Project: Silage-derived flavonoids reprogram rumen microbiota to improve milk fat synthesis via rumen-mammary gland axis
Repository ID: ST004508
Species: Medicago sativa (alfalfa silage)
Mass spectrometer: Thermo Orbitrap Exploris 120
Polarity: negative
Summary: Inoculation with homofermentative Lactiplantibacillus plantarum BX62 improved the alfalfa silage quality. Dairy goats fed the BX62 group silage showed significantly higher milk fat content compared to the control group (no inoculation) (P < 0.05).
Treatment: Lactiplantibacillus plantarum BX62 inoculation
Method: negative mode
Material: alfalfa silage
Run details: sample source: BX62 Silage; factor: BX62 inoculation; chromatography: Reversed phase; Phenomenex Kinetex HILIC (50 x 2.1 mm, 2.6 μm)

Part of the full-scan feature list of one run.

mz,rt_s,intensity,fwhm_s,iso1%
259.096,197,1.4e6,3,-
345.060,197,1.4e6,3,-
873.350,197,1.3e6,4,-
640.301,197,1.1e6,4,86
456.295,197,1.1e6,4,-
607.164,198,4.5e6,4,33
390.158,198,2.5e6,4,-
534.248,198,1.8e6,3,-
593.112,198,1.3e6,3,-
407.098,198,1.2e6,2,-
338.196,198,2.7e6,3,-
348.202,198,2.5e6,3,-
267.136,198,2.2e6,3,-
495.702,198,2.2e6,3,75
445.149,198,1.4e6,3,-
327.122,198,1.2e6,3,-
313.070,198,6.5e6,3,17
943.175,198,5.8e6,5,51
267.159,198,5.7e6,3,20
125.097,198,3.5e6,3,-
278.138,198,3.0e6,3,-
549.123,198,2.0e6,3,-
200.128,198,1.9e6,3,-
550.251,198,1.7e6,3,62
303.216,198,1.5e6,6,-
237.076,198,1.3e6,5,-
480.605,198,1.0e6,3,-
661.249,199,7.9e6,5,32
399.092,199,4.2e6,3,-
250.107,199,3.5e6,3,-
183.102,199,3.2e6,8,-
268.058,199,3.1e6,3,25
247.154,199,2.4e6,3,-
959.207,199,2.0e6,4,50
346.074,199,1.6e6,3,-
397.113,199,1.4e6,3,-
494.694,199,1.2e6,3,75
525.138,199,1.1e6,3,-
403.232,199,1.0e6,5,-
138.019,199,1.0e6,3,-
444.113,199,9.9e5,4,-
585.180,199,9.6e5,6,-
990.396,199,6.3e6,3,59
491.175,199,3.4e6,3,26
420.168,199,1.7e6,6,-
85.691,199,1.2e6,3,-
255.113,199,4.5e6,3,-
367.102,199,3.5e6,3,17
662.313,199,3.1e6,4,75
486.227,199,2.6e6,4,61
357.190,199,2.1e6,24,-
269.139,199,2.1e6,3,-
403.161,199,1.9e6,5,-
635.196,199,1.8e6,3,-
179.071,199,1.4e6,4,-
647.160,199,1.3e6,3,-
297.112,199,1.2e6,3,-
265.105,199,1.2e6,2,-
632.304,199,1.1e6,3,75
354.192,199,1.1e6,3,-
761.280,199,9.7e5,5,-
306.118,199,9.5e5,2,-
625.295,200,6.2e6,3,65
114.056,200,4.7e6,140,-
433.185,200,4.2e6,3,28
225.043,200,4.1e6,11,-
287.185,200,3.5e6,7,20
480.104,200,2.7e6,5,-
225.149,200,2.1e6,3,-
251.091,200,1.8e6,4,-
343.047,200,1.7e6,4,-
574.258,200,1.4e6,3,79
597.784,200,1.4e6,6,-
299.019,200,1.3e6,4,-
587.341,200,1.3e6,3,-
524.253,200,1.3e6,3,-
406.089,200,1.3e6,4,-
637.215,200,1.1e6,4,-
229.107,200,5.3e6,4,-
113.060,200,2.8e6,3,-
283.118,200,2.6e6,4,-
645.254,200,2.3e6,3,44
577.154,200,2.3e6,3,-
376.078,200,2.0e6,4,-
328.118,200,2.0e6,3,-
535.179,200,1.6e6,2,-
501.231,200,1.1e6,3,-
141.016,200,1.1e6,13,-
147.044,200,1.0e6,3,-
525.112,200,1.0e6,6,-
567.271,201,6.8e6,3,50
465.196,201,4.0e6,3,22
377.086,201,2.1e6,3,-
207.065,201,1.6e6,3,-
687.430,201,1.5e6,5,49
628.264,201,1.5e6,3,-
637.173,201,1.2e6,3,-
327.144,201,9.6e5,4,-
566.264,201,7.5e6,3,58
507.128,201,4.4e6,3,28
